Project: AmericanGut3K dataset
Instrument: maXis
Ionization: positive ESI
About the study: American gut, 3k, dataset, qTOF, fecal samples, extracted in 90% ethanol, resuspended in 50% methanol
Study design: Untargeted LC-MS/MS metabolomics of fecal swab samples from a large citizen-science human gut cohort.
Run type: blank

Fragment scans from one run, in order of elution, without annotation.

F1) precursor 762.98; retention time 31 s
M/Z          intensity
-------------------------
228.91       16.7
245.93       9.4
258.84       9.2
269.95       13.5
353.96       13.3
393.96       13.0
415.97       10.1
418.90       10.6
455.98       13.8
457.98       13.3
518.00       12.6
520.01       11.4
538.01       14.0
540.00       19.3
541.01       9.9
582.02       11.8
602.03       49.5
603.03       8.9
669.71       10.1
677.96       41.8
678.96       10.9
693.97       11.4
695.98       48.6
721.96       52.9
737.96       14.5
739.97       100.0
740.97       22.9
741.97       9.7

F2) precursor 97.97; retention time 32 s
M/Z          intensity
-------------------------
74.95        5.5
77.50        10.0
78.00        19.2
83.00        24.5
84.93        4.7
86.96        5.0
86.98        7.6
87.00        100.0
87.05        8.7
87.08        9.5
87.51        18.4
88.00        20.3
89.50        7.4
89.97        4.5
90.03        5.0
90.95        16.8
96.01        32.1
97.97        42.6
98.04        5.5

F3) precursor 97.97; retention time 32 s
M/Z          intensity
-------------------------
78.00        43.0
78.05        6.8
83.00        9.4
86.01        6.6
87.00        100.0
87.51        8.0
95.01        24.4
96.01        42.3
97.97        38.7

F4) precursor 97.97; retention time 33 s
M/Z          intensity
-------------------------
78.00        15.5
78.50        10.2
86.01        6.7
87.00        100.0
87.50        7.9
89.51        7.6
90.95        12.9
96.01        38.8
97.97        28.8

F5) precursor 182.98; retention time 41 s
M/Z          intensity
-------------------------
97.97        49.0
113.96       24.2
114.96       1.8
115.98       3.5
118.94       1.7
128.94       1.1
131.97       5.0
141.96       100.0
142.96       2.6
159.97       67.5
160.97       3.9
177.98       1.8

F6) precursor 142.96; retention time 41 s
M/Z          intensity
-------------------------
84.96        1.6
89.94        2.7
97.97        100.0
98.97        8.6
100.94       2.0
101.95       2.5
103.95       1.8
106.94       2.0
109.96       2.4
112.96       1.1
113.96       44.3
114.50       1.3
114.96       3.8
115.98       12.0
116.08       1.7
116.97       4.0
117.98       2.9
118.94       5.7
119.94       2.0
120.95       2.2
127.97       6.2
128.94       5.0
131.97       9.0
132.97       3.6
136.96       2.5
142.96       4.9
143.07       1.4
143.10       3.2

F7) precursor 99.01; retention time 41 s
M/Z          intensity
-------------------------
78.00        18.2
81.96        3.6
82.99        5.2
87.00        100.0
87.50        4.1
89.51        11.2
89.94        3.9
90.51        4.6
90.95        5.7
90.99        4.4
92.95        3.4
96.01        13.8
96.51        12.0
98.98        7.6

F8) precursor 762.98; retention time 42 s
M/Z          intensity
-------------------------
164.98       8.8
244.92       5.2
287.95       8.5
289.94       7.5
312.94       6.0
371.96       7.0
373.96       5.2
439.90       5.3
447.89       5.3
457.98       8.7
475.98       5.8
479.00       5.2
540.00       16.8
564.03       9.5
572.55       5.3
582.01       6.8
602.03       24.7
675.96       9.2
677.96       43.2
691.20       6.5
695.98       33.0
697.99       5.0
719.97       7.0
721.96       65.3
722.96       15.5
739.96       100.0
740.97       17.5
741.96       8.8

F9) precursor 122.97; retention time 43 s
M/Z          intensity
-------------------------
81.58        9.4
98.70        8.3
99.95        25.6
104.01       5.5
107.00       8.8
108.96       4.2
113.96       100.0
114.97       5.0
115.94       10.1
117.95       8.3
122.96       15.5
123.06       13.3
123.11       6.1

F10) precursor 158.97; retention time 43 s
M/Z          intensity
-------------------------
76.93        5.7
90.95        9.1
97.01        6.8
97.97        100.0
106.99       26.6
111.97       7.8
113.96       42.7
114.97       6.8
115.98       7.8
116.97       11.5
117.94       19.5
117.96       6.5
124.97       11.2
125.00       10.4
126.95       9.1
128.95       54.2
128.97       7.8
129.63       6.5
129.96       10.4
131.97       6.8
135.95       54.2
136.95       18.0
141.96       64.1
145.94       5.5
146.96       17.4
153.95       16.1
158.96       10.9
159.01       19.3

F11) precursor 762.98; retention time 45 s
M/Z          intensity
-------------------------
185.95       7.5
188.00       11.9
212.91       9.7
232.99       8.0
245.94       8.5
246.92       8.5
289.94       12.6
331.96       24.8
353.95       7.8
417.99       7.5
455.99       29.1
467.90       9.0
477.99       27.0
479.00       12.6
500.98       7.8
518.01       9.9
540.01       14.3
602.02       60.4
677.96       83.0
695.90       9.7
695.98       62.2
696.99       11.2
697.97       13.1
719.95       9.9
720.99       11.7
721.96       56.3
739.96       100.0
740.97       16.0

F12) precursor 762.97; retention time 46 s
M/Z          intensity
-------------------------
164.98       7.8
225.93       8.0
244.92       7.3
331.95       6.3
436.99       6.1
437.98       6.9
476.00       6.6
477.98       10.8
538.00       7.1
540.01       27.6
562.00       8.0
564.03       10.2
582.03       8.8
595.92       6.4
602.02       27.9
603.02       10.0
675.95       7.3
677.96       40.3
693.95       7.8
695.97       34.2
697.01       6.3
719.94       6.4
721.88       6.9
721.95       49.4
722.95       17.4
739.96       100.0
740.97       35.0
741.97       10.7

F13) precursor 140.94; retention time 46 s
M/Z          intensity
-------------------------
80.94        3.3
90.95        1.3
95.97        10.3
97.97        100.0
98.96        2.9
100.94       5.2
111.97       1.7
113.96       40.4
115.98       19.1
116.95       2.7
117.93       1.7
118.94       7.7
126.96       5.1
128.94       4.1
128.96       3.9
131.97       13.9
132.92       1.8
132.97       1.3
134.96       3.2
136.95       6.9
140.95       3.6

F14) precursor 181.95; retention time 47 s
M/Z          intensity
-------------------------
90.95        1.4
95.97        3.1
97.97        82.2
112.96       1.7
113.96       26.1
114.97       1.3
115.98       5.2
118.94       1.8
128.94       1.4
130.97       2.3
131.97       4.9
136.95       1.2
139.00       1.1
139.97       4.0
141.96       100.0
142.95       1.1
157.97       4.9
159.97       63.0
164.95       1.4
177.96       1.0

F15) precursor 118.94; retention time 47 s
M/Z          intensity
-------------------------
79.00        43.1
96.52        65.5
106.03       65.5
108.52       100.0
110.95       39.6
118.95       31.0
118.98       81.0
119.09       74.1

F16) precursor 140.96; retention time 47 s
M/Z          intensity
-------------------------
74.95        2.7
80.94        2.7
83.67        2.9
88.93        2.3
94.51        2.8
95.97        4.8
96.97        3.0
97.97        100.0
98.97        2.8
99.31        1.7
100.08       3.1
100.94       4.5
105.95       2.2
111.97       6.6
112.96       2.7
113.96       58.3
114.96       2.5
115.98       12.6
117.93       2.5
117.98       3.1
118.94       11.1
118.97       2.0
126.97       3.9
128.94       7.4
131.97       4.2
136.96       3.6
140.95       3.3
140.99       6.5

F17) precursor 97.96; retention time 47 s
M/Z          intensity
-------------------------
75.50        11.5
78.00        79.1
78.50        19.5
87.00        100.0
87.50        21.3
88.00        11.8
89.51        11.8
95.01        20.9
96.01        65.9
97.97        58.5
98.06        5.9

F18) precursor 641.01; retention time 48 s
M/Z          intensity
-------------------------
210.92       42.0
247.93       33.0
331.96       21.6
370.34       37.5
374.97       27.3
389.23       21.6
390.83       19.3
413.99       44.3
455.99       22.7
513.14       30.7
522.01       22.7
555.62       21.6
557.12       20.5
560.69       22.7
568.86       33.0
573.99       25.0
577.79       25.0
581.85       20.5
600.69       23.9
602.01       56.8
603.02       23.9
622.03       19.3
624.03       22.7
637.98       27.3
641.01       100.0
641.24       20.5

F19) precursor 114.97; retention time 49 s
M/Z          intensity
-------------------------
74.93        10.0
90.95        100.0
92.95        8.5
98.97        4.0
100.94       60.0
105.92       6.2
108.95       7.2
114.97       12.3
115.08       5.5
115.09       6.0

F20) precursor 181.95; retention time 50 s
M/Z          intensity
-------------------------
88.97        1.0
90.90        1.1
95.97        2.3
96.98        1.6
97.97        61.2
100.63       1.2
100.94       1.1
111.97       1.4
113.96       26.5
115.98       2.7
118.94       4.3
121.07       1.2
128.94       1.2
129.98       2.3
131.97       5.5
139.96       9.7
140.96       1.0
141.63       1.3
141.96       100.0
151.46       1.5
157.97       1.6
159.65       1.2
159.97       71.7
177.98       3.4

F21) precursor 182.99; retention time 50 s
M/Z          intensity
-------------------------
97.97        58.8
98.97        1.1
113.96       26.0
114.96       1.1
115.98       3.4
116.97       1.6
118.94       1.8
131.97       3.5
140.97       1.1
141.96       100.0
142.96       6.1
159.97       75.0
160.98       2.7
177.98       2.9

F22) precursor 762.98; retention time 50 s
M/Z          intensity
-------------------------
171.95       5.9
185.98       6.4
210.92       8.2
227.99       7.0
269.94       7.7
274.94       5.9
309.96       7.1
331.96       7.5
353.96       8.0
415.96       7.8
456.01       7.0
520.00       7.1
540.01       14.3
563.93       5.9
569.61       6.2
602.03       34.6
674.68       7.8
677.96       30.7
678.96       14.8
695.98       45.1
696.97       10.3
719.95       8.4
721.96       54.5
722.97       14.4
737.97       8.4
739.96       100.0
740.97       13.5
741.97       6.2

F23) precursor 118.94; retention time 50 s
M/Z          intensity
-------------------------
85.95        42.1
94.94        25.5
96.51        24.5
100.93       31.4
105.96       21.6
114.96       17.6
118.93       39.2
118.95       33.3
118.96       30.4
118.99       22.5
119.09       100.0

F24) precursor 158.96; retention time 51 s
M/Z          intensity
-------------------------
78.99        7.1
95.82        7.7
97.97        48.1
106.99       57.5
107.95       7.1
113.96       59.6
114.97       66.7
115.98       12.4
116.92       10.0
116.98       13.9
117.93       25.7
118.97       9.7
124.97       9.4
125.94       8.3
128.95       100.0
130.94       10.3
131.98       6.2
134.99       8.9
135.95       38.9
136.95       19.8
138.51       15.0
141.96       67.2
145.94       25.4
146.94       8.3
146.96       18.9
158.96       10.6
159.06       9.7
159.08       6.8

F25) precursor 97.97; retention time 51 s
M/Z          intensity
-------------------------
74.95        3.4
77.00        5.9
78.00        27.0
83.00        11.1
86.01        11.2
87.00        100.0
88.76        3.3
96.01        26.7
96.28        5.7
97.97        18.5
98.02        6.0
98.06        3.4

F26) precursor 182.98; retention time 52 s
M/Z          intensity
-------------------------
90.96        1.1
97.97        56.2
98.97        1.8
100.94       1.8
113.96       23.7
115.98       5.4
117.98       1.2
118.94       2.2
131.97       4.5
136.95       1.2
141.96       100.0
142.96       3.4
159.97       60.3
160.97       1.1
169.94       1.3
177.98       2.1
178.98       1.3
182.99       1.0

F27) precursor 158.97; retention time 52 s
M/Z          intensity
-------------------------
79.00        13.8
95.97        16.9
97.97        89.1
100.94       14.8
106.99       44.3
113.96       47.4
113.98       6.8
114.97       11.2
115.98       18.8
116.93       8.6
116.98       39.8
118.94       14.3
125.00       20.8
125.96       15.1
126.52       8.9
128.95       100.0
131.06       7.8
131.97       15.4
132.95       7.0
135.94       25.3
136.95       8.3
139.97       19.8
141.87       9.9
141.96       95.3
145.94       17.4
146.96       37.8
153.96       25.0
158.96       27.1

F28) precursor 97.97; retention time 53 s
M/Z          intensity
-------------------------
74.95        7.3
78.00        15.5
83.00        15.5
84.94        7.0
86.01        12.7
87.00        100.0
89.51        11.9
96.01        69.7
97.97        37.6
98.02        7.3

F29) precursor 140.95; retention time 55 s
M/Z          intensity
-------------------------
90.94        1.5
95.97        2.9
97.97        100.0
109.09       1.9
111.97       7.7
112.97       1.5
113.96       44.1
115.98       10.7
116.95       1.7
116.97       1.5
118.94       3.8
125.94       2.5
125.96       1.7
126.94       3.9
128.94       2.7
128.96       1.9
130.97       3.1
131.98       6.6
133.01       1.9
135.35       2.7
136.95       5.4
138.96       1.5
140.95       3.2
140.99       1.9

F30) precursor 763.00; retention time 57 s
M/Z          intensity
-------------------------
164.99       13.1
186.93       11.0
287.95       9.2
311.95       10.1
351.95       11.2
435.97       12.2
455.99       10.8
502.01       12.8
518.01       10.8
538.01       8.0
540.01       16.5
591.94       7.8
602.03       42.2
603.03       10.8
622.04       13.8
677.96       47.9
678.97       14.5
693.97       8.3
695.97       21.6
696.97       11.5
721.95       100.0
722.96       11.0
723.94       7.8
737.95       14.5
739.96       88.5
740.97       18.6
741.97       12.6
763.00       9.9

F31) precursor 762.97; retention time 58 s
M/Z          intensity
-------------------------
212.92       7.3
246.93       5.6
287.94       5.2
338.30       4.6
373.97       5.6
413.98       4.6
440.00       4.8
509.95       5.0
540.00       9.4
602.02       33.7
644.01       5.2
655.94       5.3
675.97       5.7
677.96       20.6
678.95       7.7
695.97       32.8
696.98       5.4
697.97       5.0
720.96       6.6
721.95       63.4
722.96       16.5
723.96       6.9
737.98       5.2
739.88       5.8
739.97       100.0
740.97       28.2
741.98       7.1
742.99       4.9

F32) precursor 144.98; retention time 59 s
M/Z          intensity
-------------------------
84.96        12.2
98.99        6.0
99.96        4.3
116.97       7.5
119.97       11.2
121.97       100.0
122.02       4.7
126.94       4.7
126.97       6.2
127.98       5.2
128.05       6.2
128.97       6.8
131.96       20.0
134.96       6.2
135.00       4.0
135.94       4.3
135.97       6.8
144.98       29.0

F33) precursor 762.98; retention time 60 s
M/Z          intensity
-------------------------
225.97       8.0
227.93       8.4
245.94       8.6
247.93       10.8
267.94       9.0
285.95       7.7
311.95       7.3
334.98       7.3
353.96       11.6
415.88       7.3
477.99       8.4
519.00       10.3
540.02       9.5
542.00       8.8
583.03       7.3
602.03       43.4
622.02       11.2
622.06       9.0
675.97       9.5
677.96       56.5
678.97       19.6
695.97       49.0
721.95       44.9
722.96       15.5
723.97       9.2
738.70       8.2
739.97       100.0
740.97       21.1

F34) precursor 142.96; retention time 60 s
M/Z          intensity
-------------------------
90.95        2.1
97.97        100.0
98.97        12.3
99.73        2.7
99.95        4.4
100.94       2.6
113.96       75.9
114.97       4.0
115.96       2.7
115.98       3.3
116.93       2.6
116.97       2.2
117.95       3.4
117.96       3.8
118.95       8.5
118.96       4.5
119.97       3.7
120.95       3.5
125.99       2.6
127.98       2.4
128.94       9.4
131.98       20.0
132.98       3.0
133.95       2.4

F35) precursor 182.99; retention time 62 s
M/Z          intensity
-------------------------
97.97        52.1
98.97        1.3
112.96       1.3
113.96       21.2
114.97       2.5
115.98       2.3
118.94       3.0
128.94       1.1
131.97       6.3
141.96       100.0
142.96       5.0
159.97       73.8
160.97       3.4
177.98       2.5

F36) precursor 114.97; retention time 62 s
M/Z          intensity
-------------------------
74.94        7.8
84.04        4.1
90.95        100.0
100.88       4.5
100.94       65.2
101.51       6.2
102.94       4.1
108.96       13.9
114.97       21.3

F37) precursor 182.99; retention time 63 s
M/Z          intensity
-------------------------
97.97        51.7
98.97        2.4
113.96       20.9
115.98       1.9
118.94       3.4
126.98       1.2
127.98       1.3
131.98       4.3
141.96       100.0
142.96       4.8
159.97       64.8
160.97       2.9
161.97       1.2
177.98       2.7

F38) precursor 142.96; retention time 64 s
M/Z          intensity
-------------------------
84.96        2.8
86.38        1.7
90.95        3.7
91.95        2.3
97.97        100.0
98.97        4.0
99.94        1.3
100.93       1.5
102.97       2.9
106.94       1.4
107.95       1.6
113.96       50.6
114.96       1.9
115.72       1.7
115.94       1.4
115.98       13.1
116.92       1.5
116.97       1.5
118.94       6.5
119.95       1.6
121.97       3.2
122.02       1.8
128.94       1.8
131.97       18.6
136.95       2.7
140.53       2.1
142.96       3.8
142.98       1.4

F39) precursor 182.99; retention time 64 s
M/Z          intensity
-------------------------
97.97        58.0
98.97        1.4
113.96       28.5
115.98       3.5
118.94       1.1
131.97       4.2
141.96       100.0
142.96       2.4
159.94       1.9
159.97       58.0
160.97       2.2
177.98       4.7

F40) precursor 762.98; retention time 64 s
M/Z          intensity
-------------------------
227.97       8.9
331.94       11.7
351.96       11.9
393.97       25.3
415.98       9.4
436.99       9.2
455.98       15.8
457.99       9.2
477.99       15.0
502.01       20.6
518.01       21.9
560.89       8.9
602.03       66.1
603.03       12.8
615.69       10.6
622.03       11.1
677.96       62.0
678.96       15.8
695.97       36.7
696.98       17.5
702.86       10.0
719.96       10.8
721.96       100.0
722.97       13.3
739.97       78.3
740.96       36.9
741.96       24.4
762.98       14.2

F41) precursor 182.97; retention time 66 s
M/Z          intensity
-------------------------
97.97        61.1
98.97        1.0
113.96       26.3
115.98       5.6
117.98       1.1
118.94       1.1
128.94       2.6
131.97       7.1
139.99       1.0
141.96       100.0
143.96       2.0
159.84       1.1
159.97       66.9
160.97       1.9
177.98       2.6

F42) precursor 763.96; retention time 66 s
M/Z          intensity
-------------------------
164.98       8.9
174.98       22.5
266.94       7.3
290.01       9.6
309.95       7.6
331.95       10.0
337.88       9.1
377.98       7.3
456.00       10.5
457.99       12.0
477.98       8.2
518.02       8.9
540.01       18.0
602.03       36.1
603.03       8.0
622.02       8.7
657.95       7.8
677.97       61.9
678.96       13.6
695.98       50.8
696.98       7.3
719.97       8.0
721.95       55.2
722.95       20.0
739.96       100.0
740.95       14.3
740.99       10.7
741.95       8.0

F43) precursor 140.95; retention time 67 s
M/Z          intensity
-------------------------
74.95        1.2
90.95        1.8
91.53        1.0
95.97        3.2
96.97        1.6
97.97        100.0
100.94       3.0
106.94       2.1
108.96       5.1
109.51       1.5
111.97       3.3
112.97       1.1
113.96       46.2
115.98       9.9
116.95       1.6
118.51       2.0
118.92       1.7
118.94       7.3
118.97       1.5
122.94       1.3
124.96       2.2
126.96       2.5
127.67       1.1
128.94       3.3
130.97       1.3
131.97       11.2
140.95       11.6
140.98       1.2

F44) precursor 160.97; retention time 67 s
M/Z          intensity
-------------------------
74.95        13.4
84.96        4.4
97.97        100.0
98.97        3.6
107.95       6.1
113.96       61.0
115.98       8.8
117.94       5.8
118.94       6.5
128.55       5.2
128.95       4.2
132.97       3.3
141.96       48.2
142.95       11.1
144.09       4.8
146.96       4.0
150.05       6.0
160.96       7.9

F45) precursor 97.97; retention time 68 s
M/Z          intensity
-------------------------
78.00        41.2
79.98        7.8
83.00        7.5
87.00        100.0
87.51        18.4
96.01        43.2
97.97        15.3
98.02        11.6

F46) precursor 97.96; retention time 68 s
M/Z          intensity
-------------------------
74.96        8.0
78.00        21.4
78.09        3.8
82.00        4.6
83.00        3.9
86.01        4.7
87.00        100.0
87.51        10.6
88.51        5.7
88.89        2.7
88.95        3.9
89.51        6.6
90.95        4.3
93.36        2.7
96.01        35.0
97.78        2.8
97.97        22.4
98.01        5.0

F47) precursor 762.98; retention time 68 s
M/Z          intensity
-------------------------
267.00       7.8
269.94       6.6
289.95       7.0
311.94       9.4
393.97       18.3
395.97       7.6
396.96       7.4
455.99       12.9
457.98       7.6
518.01       11.7
520.01       8.8
540.00       29.0
544.15       6.4
602.03       27.5
603.03       8.0
676.96       6.6
677.88       7.2
677.97       51.1
678.96       10.9
695.97       29.0
701.95       10.7
719.96       17.0
721.96       45.2
722.95       19.5
737.93       6.6
739.96       100.0
740.97       30.6
741.94       7.4

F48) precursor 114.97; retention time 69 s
M/Z          intensity
-------------------------
74.94        7.8
90.95        100.0
100.94       67.7
102.71       7.5
108.96       12.5
114.96       30.4

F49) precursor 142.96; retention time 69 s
M/Z          intensity
-------------------------
83.09        1.1
90.95        5.4
93.16        1.6
97.97        100.0
98.97        3.0
100.46       1.0
100.93       1.4
101.95       1.8
101.97       2.1
102.95       1.2
110.53       1.6
112.95       1.1
113.96       56.9
114.97       2.5
115.98       6.2
116.95       1.3
116.97       1.7
118.94       4.9
125.96       1.5
125.98       1.5
128.94       3.2
128.97       2.6
131.97       9.0
132.98       1.7
133.97       1.6
136.96       1.9
139.00       1.3
142.96       4.1

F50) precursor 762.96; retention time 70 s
M/Z          intensity
-------------------------
144.07       11.4
229.92       12.0
252.99       9.4
269.93       9.1
287.95       8.8
309.95       12.3
333.95       11.1
393.97       14.4
414.96       10.6
435.84       10.3
435.98       9.4
540.01       38.7
569.67       10.0
582.01       10.0
602.03       46.3
605.61       10.0
622.03       12.0
675.57       8.8
677.96       35.8
678.97       11.7
693.98       13.2
695.97       37.5
719.95       9.1
720.98       10.3
721.95       67.1
723.97       12.6
739.97       100.0
740.96       37.8

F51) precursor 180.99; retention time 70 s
M/Z          intensity
-------------------------
83.95        4.3
84.96        14.9
86.94        4.1
90.95        3.0
95.97        36.0
97.97        100.0
111.97       30.9
112.00       2.8
112.95       4.3
113.96       27.7
115.98       13.6
123.96       6.7
123.98       5.3
131.98       6.0
136.24       7.3
137.96       5.7
139.86       3.0
139.96       37.1
141.96       94.1
152.96       6.4
157.97       19.5
158.97       4.6
159.97       44.5
175.99       4.1
176.97       3.4
